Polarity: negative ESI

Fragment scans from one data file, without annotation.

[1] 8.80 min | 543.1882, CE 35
367.1394 100
193.0707 23
368.1430 12
369.1190 9
194.0742 2

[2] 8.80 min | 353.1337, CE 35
295.1692 100
177.0376 20
296.1727 14
262.8845 9
280.1131 4
285.1741 4
307.9959 4
113.0364 4
309.0224 3
175.0425 3

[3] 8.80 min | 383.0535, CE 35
263.1034 100
264.1069 12
365.0429 9
346.0258 8
346.9046 6
145.0615 6
265.0108 4
347.0278 4
315.8260 4
262.9867 4

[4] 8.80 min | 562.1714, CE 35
386.1381 100
294.9084 73
416.9676 51
544.9197 28
387.1413 18
175.0242 17
361.1498 15
544.1596 13
517.9778 8
177.8895 6

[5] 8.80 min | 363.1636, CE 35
295.1691 100
296.1729 11
317.1533 6

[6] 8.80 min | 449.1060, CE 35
172.9909 100
270.8281 45
413.9822 33
254.8559 23
403.0104 17
403.9339 13
328.9290 12
413.0759 10
388.9483 10
175.0241 9

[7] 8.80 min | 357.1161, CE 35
193.0528 100
113.0343 7
175.0406 6
194.0564 5
241.1415 3
181.0668 2

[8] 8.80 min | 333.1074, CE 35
244.0873 100
253.1427 54
316.0787 36
288.0813 30
236.1145 29
272.0850 25
245.0909 7
254.1462 6
192.1204 6
289.1128 4

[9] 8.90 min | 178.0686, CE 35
133.9572 100
135.0021 2

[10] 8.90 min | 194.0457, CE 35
149.9880 100

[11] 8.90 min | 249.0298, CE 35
80.9710 100
169.0649 52
79.9631 18
231.1077 16
163.0750 13
187.1136 9
180.9279 8
204.9898 7
181.0638 7
191.0490 6

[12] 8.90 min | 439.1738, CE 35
175.0377 100
263.1255 53
370.9986 18
393.0476 15
193.0502 14
393.1137 8
392.1375 6
370.9246 6
264.1292 5
371.1313 5

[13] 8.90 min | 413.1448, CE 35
237.0957 100
175.0380 16
397.1491 14
193.1018 12
238.0994 12
286.2010 9
238.0293 8
340.9335 8
300.1244 8
149.0716 8

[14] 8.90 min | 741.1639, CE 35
370.0519 100
370.9942 11

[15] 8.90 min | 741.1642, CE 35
370.0405 100
371.0573 13

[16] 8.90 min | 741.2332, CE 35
370.0135 100
371.0037 3
370.9900 3

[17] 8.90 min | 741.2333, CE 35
370.0457 100
371.0132 3
371.0328 3

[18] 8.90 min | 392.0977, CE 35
216.0489 100
217.0529 8
198.0369 5
194.0652 4

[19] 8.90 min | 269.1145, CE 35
210.0768 100
211.0803 9
226.0174 4
224.9837 2

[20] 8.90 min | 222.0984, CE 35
104.0449 100
192.0847 10
74.0315 5
197.0091 4
105.0484 3

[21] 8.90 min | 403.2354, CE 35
385.2228 100
343.2084 20
386.2264 14
302.9538 11
357.0407 11
301.9618 10
300.9589 9
175.0415 7
157.0291 6
285.1972 4

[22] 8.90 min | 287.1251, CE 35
269.1140 100
270.1175 10
207.0658 2

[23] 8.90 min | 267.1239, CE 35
145.0750 100
249.1113 16
127.0628 8
251.9639 6
146.0785 5

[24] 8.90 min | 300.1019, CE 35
113.0357 100
199.0113 77
124.0528 39
175.0421 39
138.9845 20
95.0235 13
193.0543 11
96.9699 10
85.0382 8
180.9991 6

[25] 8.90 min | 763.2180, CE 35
392.0994 100
393.1032 12
370.1157 4

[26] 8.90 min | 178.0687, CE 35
133.9898 100

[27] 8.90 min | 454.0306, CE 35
408.0244 100
277.9978 36
409.0276 12
257.9469 6
348.0033 5
304.0135 4
279.0014 3
346.0241 2
390.0140 2
292.0136 2

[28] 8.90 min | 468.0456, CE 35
370.0774 100
422.9886 30
425.0045 12
371.0808 12
291.9761 8
378.0970 7
272.9554 5
272.9916 4
254.9447 3
392.0598 2

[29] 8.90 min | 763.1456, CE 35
392.0592 100
393.0619 11
370.0772 4

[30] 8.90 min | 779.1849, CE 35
603.1361 100
427.0888 44
604.1396 17
408.0667 7
428.0924 7
584.1136 6
304.0461 3
292.0450 3
306.0256 3
370.1160 2

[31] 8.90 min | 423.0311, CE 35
247.9905 100
379.0368 29
305.0298 17
364.0121 12
263.0154 12
264.9949 11
303.9856 10
349.0236 10
307.0092 9
290.0050 7

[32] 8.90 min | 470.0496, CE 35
294.0009 100
274.9782 65
256.9660 36
434.0244 34
259.9925 32
231.9949 15
390.0309 14
295.0027 13
452.0366 13
424.0371 12

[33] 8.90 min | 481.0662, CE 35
401.7632 100
361.1499 60
361.9614 31
305.0663 30
360.8369 29
360.8167 21
435.9635 18
216.8963 17
434.9910 16
462.0974 16

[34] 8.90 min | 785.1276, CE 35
370.0771 100
609.0935 19
371.0803 10
392.0591 8
610.0965 3

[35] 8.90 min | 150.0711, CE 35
93.0439 100
121.0416 9
123.0574 4

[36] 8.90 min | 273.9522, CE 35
209.9896 100
144.9088 82
256.0587 29
193.9946 21
128.0348 20
112.9368 19
162.0225 17
192.9808 9
228.0639 8
80.9646 7

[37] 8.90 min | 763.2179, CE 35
392.0082 100

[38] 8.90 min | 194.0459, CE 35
150.0138 100

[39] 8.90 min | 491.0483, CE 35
393.0798 100
394.0831 14
371.0986 11
392.7780 7
325.9031 6
315.0158 4
294.9739 3
370.0775 3

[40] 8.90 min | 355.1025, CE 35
179.0535 100
113.0367 20
175.0430 15
135.0595 10
309.0274 9
180.0571 8
275.1285 6
308.9676 6
276.1267 5
224.0905 3

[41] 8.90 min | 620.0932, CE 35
249.0068 100
370.0771 10
250.0102 5
392.0594 4
443.9743 4
423.9959 4

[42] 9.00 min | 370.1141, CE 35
194.0414 100
175.0545 5
150.0891 3
150.1175 3

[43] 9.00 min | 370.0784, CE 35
194.0579 100
150.0707 11
194.9971 7

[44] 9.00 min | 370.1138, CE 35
194.0651 100
150.0713 13
195.0690 8
113.0361 3
175.0424 3

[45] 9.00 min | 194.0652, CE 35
150.0389 100
150.9245 2

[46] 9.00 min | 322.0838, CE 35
206.0616 100
175.0399 64
113.0336 60
218.0627 35
262.0567 28
234.0591 22
241.0933 20
146.0347 16
192.0445 13
124.0507 11

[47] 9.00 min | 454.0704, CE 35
408.0598 100
278.0215 37
409.0630 19
348.0339 5
304.0394 4
427.0719 3
364.0666 3
279.0250 3
219.0145 2
292.0385 2

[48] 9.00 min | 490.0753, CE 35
370.1145 100
392.0985 44
314.0269 23
371.1180 14
393.1019 6
313.0879 5
194.0663 4
423.0302 3
394.0743 2
306.1141 2

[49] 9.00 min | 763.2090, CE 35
392.0900 100
393.0936 10
370.1060 5
521.2334 4
216.0416 3

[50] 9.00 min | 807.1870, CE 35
631.1380 100
392.1002 79
455.0910 23
632.1414 17
393.1039 9
456.0944 4
787.1770 4

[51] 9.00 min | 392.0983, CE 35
216.0155 100
216.9672 8
198.0876 4
194.0769 4

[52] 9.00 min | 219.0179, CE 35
80.9728 100
139.0533 74
203.9928 19
79.9649 18
189.0043 6
124.0284 5
175.0549 4
140.0567 3
180.0294 2

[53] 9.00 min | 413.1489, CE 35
237.1000 100
193.1061 18
175.0421 12
149.0757 11
238.0339 11
238.1037 10
113.0359 5
298.0609 3

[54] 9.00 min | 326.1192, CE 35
113.0349 100
175.0413 50
150.0702 27
307.1451 14
95.0227 10
297.1049 10
307.0901 8
108.0556 6
194.0642 6
85.0377 4

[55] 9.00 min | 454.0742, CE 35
408.0642 100
278.0260 37
409.0678 13
348.0379 5
304.0441 4
257.9732 4
279.0296 3
258.9739 2
292.0432 2
346.0584 2

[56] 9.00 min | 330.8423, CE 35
232.8740 100
263.1034 44
312.8301 41
250.8847 9
285.9440 5
212.0018 4
230.9264 2
286.9342 2
311.9494 2

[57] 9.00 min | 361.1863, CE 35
343.1736 100
113.0367 86
315.0742 82
241.1439 75
301.1592 67
285.1629 40
157.0307 33
175.0430 28
324.0739 22
325.0758 19

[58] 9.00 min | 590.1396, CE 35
219.0202 100
348.1052 15
498.0423 14
544.0516 13
220.0238 5
326.1215 4
436.0362 4
492.0339 3
414.0877 3
499.0463 2

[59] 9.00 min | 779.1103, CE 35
603.0771 100
427.0451 41
604.0802 14
408.0249 7
584.0559 6
428.0485 5
304.0131 3
292.0133 3
370.0772 3
305.9926 3

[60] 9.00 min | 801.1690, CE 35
625.1199 100
449.0729 52
626.1236 16
450.0763 8
607.1082 4
370.1161 3

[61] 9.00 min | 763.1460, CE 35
392.0351 100
393.0006 4

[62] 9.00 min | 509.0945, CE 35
389.7694 100
491.1773 47
492.1805 8
428.8843 6
247.8381 5
464.0379 5
411.1263 4
429.7622 3
413.9819 3
376.1503 3

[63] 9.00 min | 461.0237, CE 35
219.0146 100
220.0183 5
392.0936 3
424.0333 2

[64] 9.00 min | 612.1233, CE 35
370.1148 100
219.0200 96
392.0990 29
436.0748 27
371.1183 12
194.0666 9
567.1107 5
472.0629 5
220.0236 5
393.1025 4

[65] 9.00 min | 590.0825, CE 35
218.9961 100
219.9996 6
414.0475 4
470.0870 3
348.0695 3

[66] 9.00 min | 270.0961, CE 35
149.0314 100
236.1048 29
150.0352 6
152.0314 5
120.0563 5
148.0235 4
237.1085 4
184.0218 3

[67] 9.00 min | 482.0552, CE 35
392.0594 100
393.0626 11
445.9785 3

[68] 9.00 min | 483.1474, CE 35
219.0138 100
220.0175 5
241.1385 5

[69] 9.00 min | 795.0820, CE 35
423.9961 100
422.9881 24
247.9643 17
424.9994 9
303.9548 4
600.0277 4
619.0506 3
401.9774 3
370.0776 3
363.9752 2

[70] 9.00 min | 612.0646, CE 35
370.0773 100
218.9962 95
392.0594 31
436.0314 27
371.0806 11
194.0452 10
219.9996 5
472.0159 5
393.0629 3
437.0348 3

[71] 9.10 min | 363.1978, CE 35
345.1849 100
113.0320 41
157.0261 23
187.1488 21
319.0653 20
317.0498 20
345.0476 19
301.0542 16
245.1598 12
175.0384 11

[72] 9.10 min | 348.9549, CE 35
164.9169 100
218.9962 73
302.9488 53
268.9973 24
180.9117 13
301.0559 8
291.1077 6
219.9993 6
272.9383 5
269.0597 4

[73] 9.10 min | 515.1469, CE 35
314.1064 100
335.9466 15
230.0125 14
315.1097 11
250.8470 7
416.7559 3
262.9864 3

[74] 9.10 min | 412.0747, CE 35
314.1064 100
315.1096 13
232.8741 11
176.9166 7
365.9267 3
305.0716 2

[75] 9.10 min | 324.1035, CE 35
113.0349 100
175.0413 59
148.0543 17
307.1452 14
95.0227 10
298.0348 7
85.0374 4
114.0385 4
244.8917 3
307.0906 3

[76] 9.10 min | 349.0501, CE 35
269.0855 100
182.0453 65
262.0096 46
270.0893 9
122.0035 5
183.0489 5
263.0131 3
165.9975 3

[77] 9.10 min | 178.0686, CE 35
134.0248 100

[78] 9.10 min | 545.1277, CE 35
230.0125 100
365.9267 8
231.0160 6
446.9851 5
369.0279 2
466.0210 2
361.9170 2

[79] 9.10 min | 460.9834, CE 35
218.9961 100
219.9995 5
392.0593 3

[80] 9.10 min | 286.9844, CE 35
218.9963 100
219.9998 5
172.0974 3
171.1131 3
229.0381 2

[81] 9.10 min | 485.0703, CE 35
172.9910 100
334.8128 33
365.9269 28
254.8561 22
249.8335 22
323.9075 14
450.0205 10
439.8436 10
273.8846 9
425.8977 9

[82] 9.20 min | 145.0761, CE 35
127.0593 100
127.9056 19
109.3379 2
109.2484 2

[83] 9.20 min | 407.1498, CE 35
277.1223 100
278.1257 9

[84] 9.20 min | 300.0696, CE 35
199.0118 100
138.9851 26
257.1651 13
96.9705 12
180.9997 9
282.0568 6
239.1528 5
200.0156 3
221.0685 3
255.9209 2

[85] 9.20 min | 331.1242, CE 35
263.0651 100
263.9892 4
264.0432 3

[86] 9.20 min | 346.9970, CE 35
162.0032 100
329.0777 67
229.0372 30
212.0091 9
330.0813 8
328.0475 5
163.0070 3
284.0534 3
263.1301 2

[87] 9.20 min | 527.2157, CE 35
263.0581 100
264.0158 3
264.0034 3

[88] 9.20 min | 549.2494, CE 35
263.0635 100
531.1057 5
263.9704 3
263.9758 3

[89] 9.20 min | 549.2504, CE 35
263.0503 100
264.0352 13

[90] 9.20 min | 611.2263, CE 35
565.0911 100
566.0949 28

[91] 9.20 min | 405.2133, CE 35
387.2018 100
387.1305 42
337.1385 27
345.1919 16
336.1350 13
388.2056 12
317.9417 12
338.0884 9
203.0491 8
388.1325 7

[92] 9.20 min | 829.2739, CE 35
565.1132 100
566.0513 20
547.1151 17

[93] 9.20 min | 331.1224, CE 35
263.1279 100
264.1318 12

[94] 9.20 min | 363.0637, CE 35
301.0572 100
345.0510 63
299.0414 37
209.9701 36
283.0450 36
327.0388 35
317.0536 31
227.9825 17
302.0594 15
226.9983 12

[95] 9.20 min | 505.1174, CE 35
407.1487 100
425.7414 45
384.7603 24
424.7453 18
423.7451 17
218.9042 13
408.1516 12
385.7759 11
329.9594 10
406.7434 9

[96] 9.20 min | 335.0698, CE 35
135.0182 100
291.0753 100
197.0245 67
203.0510 23
153.0306 23
112.0263 15
292.0785 7
175.0534 5
136.0214 3
139.0135 3

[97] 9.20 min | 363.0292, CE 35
301.0282 100
345.0180 69
317.0230 42
327.0075 39
283.0176 38
209.9495 36
299.0126 36
227.9600 22
319.0381 16
302.0302 15

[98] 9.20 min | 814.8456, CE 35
669.2955 100
669.7970 67
290.0876 31
682.3030 22
792.8478 19
670.2985 18
682.8048 14
793.3503 13
673.6309 12
654.2903 12

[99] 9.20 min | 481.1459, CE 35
305.0970 100
343.1008 16
306.1006 12
392.0981 4
179.0534 2
346.0885 2

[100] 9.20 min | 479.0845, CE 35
359.1342 100
358.8402 73
380.8233 18
360.1377 14
433.1075 9
216.9089 8
381.0373 7
359.0578 6
462.0976 6
263.1031 4

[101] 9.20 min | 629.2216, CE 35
314.1064 100
450.0204 34
452.8499 12
315.1095 10
509.7187 9
531.7008 7
234.1495 6
453.8546 4
451.0233 4
365.9268 3

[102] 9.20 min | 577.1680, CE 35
313.0559 100
314.0592 10
559.1235 9
558.1203 7
534.1404 3

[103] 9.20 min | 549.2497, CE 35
263.0919 100

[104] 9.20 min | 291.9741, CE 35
162.0032 100
212.0091 61
263.9759 22
245.9636 18
204.0307 8
247.9185 7
245.1023 4
213.0127 3
227.9141 3
180.9308 3

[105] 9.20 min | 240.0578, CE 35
196.0633 100
145.0766 36
197.0671 9
195.9329 4
223.1309 3
127.0643 3

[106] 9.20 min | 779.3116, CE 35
628.2332 100
488.1891 89
308.1100 41
629.2369 18
489.1927 12
470.1981 8
735.3162 4
309.1135 4
290.1190 3

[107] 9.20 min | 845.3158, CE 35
581.1799 100
582.1830 22
580.1738 16
446.1007 4
563.1687 4
536.1794 3
537.1823 2

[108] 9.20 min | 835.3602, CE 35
549.2405 100
550.2438 23
263.1223 10
571.2248 5
307.0907 2

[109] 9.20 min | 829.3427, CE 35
565.2072 100
547.1950 26
566.2103 22
429.1429 5
529.1832 4
548.1985 4
812.3141 3
430.1250 2
447.1552 2

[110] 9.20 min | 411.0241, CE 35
232.8740 100
374.9365 67
365.9264 28
271.0567 27
253.0463 24
365.9667 23
313.0559 19
368.0176 17
376.0132 16
250.8846 13

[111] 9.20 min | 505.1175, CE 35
270.8285 100
329.9598 38
407.1489 32
425.7414 9
384.7607 5
423.7455 4
424.7454 4
408.1520 4
403.0390 3
271.8286 3

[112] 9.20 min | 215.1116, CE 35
171.1172 100
153.1050 33
135.0563 21
144.0575 14
197.0990 9
172.1206 7
173.1077 5
174.0823 5
172.0549 5
173.1442 4

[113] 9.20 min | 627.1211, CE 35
313.0559 100
314.0591 12
581.1330 8
565.1604 4

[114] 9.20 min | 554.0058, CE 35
216.9090 100
434.0555 83
374.0187 20
314.1064 11
435.0589 11
412.7599 10
486.9675 9
325.9035 8
508.9328 7
473.8596 5

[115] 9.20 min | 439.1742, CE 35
175.0380 100
263.1258 71
421.1080 33
303.9292 22
420.9989 15
193.0503 12
153.0304 11
306.1085 11
321.0671 9
264.1292 8

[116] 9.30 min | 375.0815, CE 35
285.0140 100
286.0389 12

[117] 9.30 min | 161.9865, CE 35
82.0178 100

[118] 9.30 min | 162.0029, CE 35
82.0118 100
